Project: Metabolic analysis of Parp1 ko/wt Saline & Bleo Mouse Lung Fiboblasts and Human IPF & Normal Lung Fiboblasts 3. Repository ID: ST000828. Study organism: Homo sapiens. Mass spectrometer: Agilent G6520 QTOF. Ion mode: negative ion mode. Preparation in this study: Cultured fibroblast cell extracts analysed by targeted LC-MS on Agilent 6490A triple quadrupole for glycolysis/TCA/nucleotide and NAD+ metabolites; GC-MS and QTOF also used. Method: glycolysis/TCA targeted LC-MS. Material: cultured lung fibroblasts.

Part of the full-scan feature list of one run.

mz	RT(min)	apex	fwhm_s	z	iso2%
511.020	17.17	1.6e3	14	-	-
245.011	17.17	8.7e2	12	-	-
264.039	17.18	1.4e3	12	-	-
547.053	17.18	1.2e3	12	-	-
326.980	17.20	2.4e3	10	-	-
78.959	17.20	1.9e3	18	-	-
571.039	17.20	1.4e3	13	-	-
346.992	17.20	1.0e3	12	-	-
160.961	17.20	1.0e3	17	-	-
188.965	17.20	1.0e3	9	-	-
387.001	17.22	2.4e3	10	-	-
318.979	17.22	2.1e3	18	-	-
319.041	17.22	1.7e3	19	-	-
348.087	17.22	1.6e3	13	-	-
281.003	17.22	1.3e3	20	-	-
118.941	17.22	1.1e3	11	-	-
408.977	17.22	8.8e2	14	-	-
384.986	17.22	8.3e2	13	-	-
525.068	17.23	3.0e3	13	-	-
362.998	17.23	1.6e3	6	-	-
755.981	17.23	9.9e2	39	-	-
171.136	17.23	9.8e2	39	-	-
579.059	17.23	8.1e2	9	-	-
424.957	17.23	7.8e2	11	-	-
400.963	17.23	7.3e2	8	-	-
559.011	17.23	7.2e2	7	-	-
341.021	17.25	2.2e3	15	-	-
351.056	17.25	1.5e3	11	-	-
296.978	17.25	1.3e3	13	-	-
654.971	17.25	1.2e3	10	-	-
306.987	17.25	1.0e3	15	-	-
839.014	17.25	1.0e3	14	-	-
308.074	17.25	9.7e2	44	-	-
300.979	17.25	9.3e2	10	-	-
681.983	17.25	8.0e2	15	-	-
728.992	17.25	7.6e2	25	-	-
618.083	17.27	2.1e3	15	1	-
236.985	17.27	1.7e3	13	-	-
435.064	17.27	1.2e3	13	-	-
494.044	17.27	1.2e3	17	-	-
